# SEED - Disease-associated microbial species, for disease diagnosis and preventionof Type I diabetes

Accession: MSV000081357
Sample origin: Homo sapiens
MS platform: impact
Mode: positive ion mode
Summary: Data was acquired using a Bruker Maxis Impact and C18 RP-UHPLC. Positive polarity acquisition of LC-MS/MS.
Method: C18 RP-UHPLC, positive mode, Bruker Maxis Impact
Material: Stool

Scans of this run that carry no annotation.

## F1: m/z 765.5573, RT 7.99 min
[337.118,2]
[449.318,26]
[450.322,11]
[763.528,2]
[765.558,100]

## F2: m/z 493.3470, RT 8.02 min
[89.063,2]
[133.090,6]
[283.189,2]
[307.118,6]
[339.223,5]
[357.241,2]
[363.185,12]
[364.185,3]
[383.146,4]
[395.264,2]
[411.373,4]
[419.250,4]
[439.209,6]
[440.215,2]
[441.229,5]
[449.320,17]
[450.320,8]
[477.345,2]
[491.251,2]
[491.346,17]
[493.344,100]

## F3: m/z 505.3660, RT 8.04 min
[502.396,34]
[503.357,3]
[503.400,10]
[505.366,100]

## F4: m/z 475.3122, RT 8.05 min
[251.055,91]
[252.059,15]
[307.120,100]
[308.121,28]
[363.185,94]
[364.189,26]
[419.249,11]
[420.251,7]
[472.351,36]
[472.385,37]
[473.347,14]

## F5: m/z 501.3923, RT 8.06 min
[339.234,1]
[498.295,1]
[499.381,1]
[501.392,100]

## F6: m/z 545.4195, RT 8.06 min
[337.119,1]
[477.348,1]
[543.400,1]
[545.420,100]

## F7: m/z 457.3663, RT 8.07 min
[133.107,1]
[189.170,1]
[403.347,1]
[421.361,4]
[422.364,2]
[437.357,1]
[438.359,1]
[439.369,2]
[455.366,11]
[457.365,100]

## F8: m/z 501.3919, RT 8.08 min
[339.234,1]
[498.295,1]
[499.365,1]
[501.392,100]

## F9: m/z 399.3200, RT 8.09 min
[163.081,2]
[311.305,4]
[337.117,3]
[397.262,2]
[397.306,12]
[399.321,100]

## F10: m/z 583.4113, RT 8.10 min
[89.063,2]
[117.096,1]
[133.091,2]
[177.118,1]
[197.232,1]
[267.166,2]
[337.111,1]
[447.309,1]
[505.358,1]
[519.278,2]
[567.466,1]
[580.389,2]
[580.906,1]
[581.303,1]
[581.383,1]
[581.895,1]
[583.413,100]

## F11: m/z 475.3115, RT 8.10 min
[251.056,74]
[252.056,19]
[307.120,88]
[308.123,21]
[363.185,100]
[364.187,17]
[419.248,12]
[420.242,4]
[454.351,4]
[472.383,32]
[473.335,13]

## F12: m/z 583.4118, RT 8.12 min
[95.090,1]
[103.077,1]
[117.095,1]
[133.091,1]
[267.165,2]
[313.207,1]
[519.279,2]
[520.282,1]
[563.414,1]
[580.399,2]
[580.907,1]
[581.407,2]
[583.412,100]

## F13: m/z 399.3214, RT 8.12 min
[163.079,5]
[215.029,3]
[311.307,4]
[337.115,4]
[397.305,20]
[399.322,100]

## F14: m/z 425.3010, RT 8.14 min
[119.090,3]
[153.000,3]
[180.997,11]
[220.944,3]
[222.915,3]
[339.224,3]
[423.318,3]
[425.301,100]

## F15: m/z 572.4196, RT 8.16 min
[99.085,7]
[117.094,15]
[175.136,5]
[261.118,14]
[313.209,7]
[337.116,16]
[365.145,11]
[368.364,7]
[369.368,8]
[389.259,10]
[447.308,9]
[503.331,6]
[505.343,5]
[563.395,4]
[569.353,10]
[569.418,100]
[569.894,6]
[570.328,4]
[570.424,48]
[572.428,8]

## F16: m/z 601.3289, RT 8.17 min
[159.023,2]
[177.036,3]
[179.073,15]
[180.079,1]
[259.043,14]
[260.045,2]
[315.051,2]
[315.107,37]
[316.111,6]
[443.193,4]
[445.208,2]
[471.190,11]
[472.195,3]
[499.260,14]
[500.264,2]
[501.273,6]
[527.255,14]
[528.256,4]
[545.264,17]
[546.265,5]
[598.412,2]
[599.373,2]
[599.431,14]
[601.329,100]

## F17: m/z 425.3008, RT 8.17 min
[162.984,2]
[180.995,8]
[240.930,3]
[423.302,2]
[425.301,100]

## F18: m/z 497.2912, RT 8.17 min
[89.063,4]
[161.137,4]
[226.959,5]
[277.221,4]
[385.170,5]
[441.228,36]
[442.226,6]
[494.345,10]
[494.414,6]
[495.277,4]
[495.355,13]
[497.290,100]

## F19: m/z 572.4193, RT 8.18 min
[117.096,5]
[123.123,4]
[261.122,9]
[312.311,5]
[337.116,17]
[365.149,15]
[368.365,13]
[369.369,10]
[389.263,5]
[447.308,6]
[505.350,8]
[569.421,100]
[569.900,8]
[570.422,35]
[570.870,4]

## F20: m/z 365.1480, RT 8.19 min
[163.077,4]
[243.108,10]
[365.146,100]

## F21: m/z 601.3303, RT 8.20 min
[177.036,3]
[179.074,12]
[259.044,15]
[315.107,36]
[316.111,4]
[427.200,2]
[443.195,4]
[445.211,2]
[471.191,9]
[472.192,2]
[499.258,10]
[500.262,2]
[501.275,4]
[527.255,16]
[528.259,4]
[545.266,16]
[546.270,5]
[599.432,4]
[601.331,100]

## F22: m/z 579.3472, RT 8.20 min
[145.011,5]
[153.000,10]
[162.984,7]
[180.996,49]
[199.006,10]
[216.998,6]
[219.013,10]
[235.009,40]
[236.014,4]
[237.059,9]
[244.992,18]
[263.004,100]
[264.008,10]
[281.015,6]
[293.124,5]
[319.068,14]
[320.070,5]
[337.081,5]
[375.130,6]
[393.147,8]
[449.212,7]
[576.429,5]
[577.393,5]
[577.421,5]

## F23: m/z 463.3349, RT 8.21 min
[165.094,4]
[199.029,3]
[443.347,3]
[461.336,30]
[463.333,100]

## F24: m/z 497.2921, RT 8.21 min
[139.080,6]
[295.237,5]
[337.118,6]
[441.231,24]
[442.234,10]
[494.352,8]
[494.383,9]
[495.314,6]
[495.356,24]
[497.293,100]

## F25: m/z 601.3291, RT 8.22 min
[177.034,4]
[179.074,16]
[213.037,2]
[259.043,17]
[315.107,42]
[316.111,6]
[371.135,2]
[427.199,2]
[443.194,5]
[445.208,2]
[471.190,10]
[472.193,3]
[499.258,10]
[500.263,3]
[501.274,5]
[527.254,16]
[528.258,5]
[545.265,17]
[546.267,5]
[599.430,2]
[601.329,100]

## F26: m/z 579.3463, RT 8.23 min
[145.009,4]
[153.000,8]
[162.984,7]
[180.996,46]
[199.006,8]
[216.997,7]
[219.012,10]
[235.008,40]
[237.060,7]
[244.993,20]
[263.004,100]
[264.007,11]
[319.068,16]
[375.132,5]
[449.210,7]
[577.409,4]

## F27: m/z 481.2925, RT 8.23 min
[367.152,7]
[423.209,16]
[425.222,7]
[478.355,9]
[479.283,36]
[479.340,16]
[479.415,5]
[481.292,100]

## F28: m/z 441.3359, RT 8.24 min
[135.123,5]
[285.196,5]
[423.338,16]
[424.338,8]
[439.325,8]
[439.385,4]
[441.334,100]

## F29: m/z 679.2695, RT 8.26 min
[337.115,49]
[338.121,7]
[365.147,100]
[366.150,21]
[676.477,4]
[677.459,7]

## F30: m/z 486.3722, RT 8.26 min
[443.326,21]
[444.316,10]
[483.382,33]
[484.358,13]
[484.389,19]
[486.372,100]

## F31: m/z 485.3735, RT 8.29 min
[451.329,21]
[482.348,23]
[483.302,24]
[483.374,100]

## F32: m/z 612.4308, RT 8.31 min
[175.141,1]
[269.147,1]
[283.271,1]
[317.185,2]
[337.111,1]
[505.352,1]
[608.924,1]
[609.345,2]
[609.432,5]
[609.934,3]
[610.420,2]
[610.521,1]
[612.433,100]

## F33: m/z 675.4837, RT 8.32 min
[337.115,30]
[338.118,4]
[365.148,61]
[366.154,8]
[672.462,22]
[672.902,3]
[672.955,9]
[673.502,20]
[675.485,100]

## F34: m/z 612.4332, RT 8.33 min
[117.094,2]
[269.142,1]
[283.269,1]
[315.106,1]
[317.184,1]
[337.109,1]
[389.266,1]
[447.302,1]
[567.299,1]
[609.350,1]
[609.428,5]
[609.862,1]
[609.927,2]
[610.343,1]
[610.442,1]
[612.433,100]

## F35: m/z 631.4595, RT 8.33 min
[288.932,2]
[319.236,1]
[333.213,1]
[335.238,2]
[505.324,1]
[589.367,1]
[628.435,5]
[628.924,3]
[629.478,20]
[631.457,100]

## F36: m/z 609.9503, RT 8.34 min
[117.095,31]
[215.134,41]
[233.185,21]
[265.131,25]
[337.115,20]
[365.152,15]
[389.262,24]
[606.872,16]
[607.434,100]
[607.917,29]
[608.424,82]

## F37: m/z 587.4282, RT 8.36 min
[89.063,1]
[143.039,2]
[171.035,1]
[199.101,1]
[261.143,1]
[302.291,1]
[379.224,2]
[397.233,2]
[411.376,2]
[519.284,3]
[520.282,2]
[533.261,1]
[535.307,2]
[584.390,1]
[584.439,2]
[584.558,2]
[585.450,14]
[587.430,100]

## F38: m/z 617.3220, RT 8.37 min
[179.073,11]
[259.043,11]
[269.146,22]
[270.151,5]
[275.037,10]
[315.107,22]
[317.182,10]
[331.102,11]
[333.119,4]
[389.183,14]
[393.982,6]
[413.988,6]
[456.000,7]
[476.004,11]
[478.003,14]
[487.186,4]
[515.254,4]
[540.021,39]
[543.251,6]
[558.033,20]
[561.264,7]
[562.262,5]
[613.437,12]
[613.938,40]
[614.446,44]
[614.945,8]
[615.450,30]
[617.323,100]

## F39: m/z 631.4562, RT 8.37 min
[175.139,1]
[335.230,1]
[337.115,1]
[371.177,1]
[375.213,1]
[505.311,1]
[627.938,1]
[628.431,16]
[628.749,1]
[628.932,11]
[629.355,1]
[629.433,9]
[629.478,11]
[629.664,1]
[629.923,2]
[631.458,100]

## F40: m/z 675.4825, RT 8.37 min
[337.115,44]
[365.147,100]
[366.151,19]
[672.392,5]
[672.459,47]
[672.957,29]
[673.498,28]
[673.957,5]
[675.487,53]

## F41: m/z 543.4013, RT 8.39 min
[217.110,2]
[337.115,6]
[338.123,1]
[501.362,1]
[505.305,2]
[540.384,2]
[540.414,2]
[541.425,13]
[543.403,100]

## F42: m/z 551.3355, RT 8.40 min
[217.112,1]
[337.114,2]
[384.215,2]
[421.202,2]
[449.263,9]
[450.271,4]
[451.281,3]
[452.278,3]
[477.262,11]
[478.260,4]
[493.259,4]
[495.269,5]
[496.251,1]
[507.355,2]
[548.377,2]
[549.317,13]
[549.370,3]
[551.335,100]

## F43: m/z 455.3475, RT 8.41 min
[147.121,2]
[313.215,2]
[407.339,3]
[435.328,2]
[437.351,5]
[452.334,9]
[452.534,2]
[453.298,2]
[453.344,6]
[455.347,100]

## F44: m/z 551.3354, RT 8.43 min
[133.088,3]
[337.113,3]
[338.117,4]
[384.228,3]
[449.264,10]
[450.268,5]
[451.280,6]
[452.278,2]
[477.258,8]
[478.276,3]
[493.250,2]
[495.270,6]
[496.278,3]
[507.319,2]
[507.352,2]
[548.386,3]
[548.469,2]
[549.322,9]
[551.333,100]

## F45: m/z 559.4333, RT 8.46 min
[144.079,1]
[154.132,1]
[172.137,2]
[261.155,1]
[497.329,1]
[519.281,2]
[519.321,5]
[520.329,2]
[556.341,1]
[556.432,2]
[557.405,3]
[559.434,100]

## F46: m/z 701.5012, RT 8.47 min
[184.079,34]
[185.082,2]
[337.114,1]
[699.473,2]
[701.500,100]

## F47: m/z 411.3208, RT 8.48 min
[409.252,6]
[409.323,8]
[411.320,100]

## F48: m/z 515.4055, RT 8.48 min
[363.178,2]
[477.345,3]
[513.315,2]
[513.378,5]
[515.407,100]

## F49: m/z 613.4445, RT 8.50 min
[203.024,1]
[317.185,2]
[561.383,1]
[610.382,1]
[610.452,1]
[611.425,19]
[611.926,9]
[613.445,100]

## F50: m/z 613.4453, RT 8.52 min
[311.292,1]
[317.181,1]
[545.364,1]
[562.384,1]
[610.396,1]
[610.442,1]
[610.484,1]
[611.424,9]
[611.925,7]
[613.446,100]

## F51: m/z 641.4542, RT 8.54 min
[117.095,1]
[175.139,1]
[305.165,2]
[306.172,1]
[325.208,5]
[326.213,1]
[337.115,4]
[338.118,1]
[389.265,1]
[447.312,1]
[603.429,1]
[638.430,2]
[638.938,2]
[639.452,4]
[639.942,1]
[641.454,100]
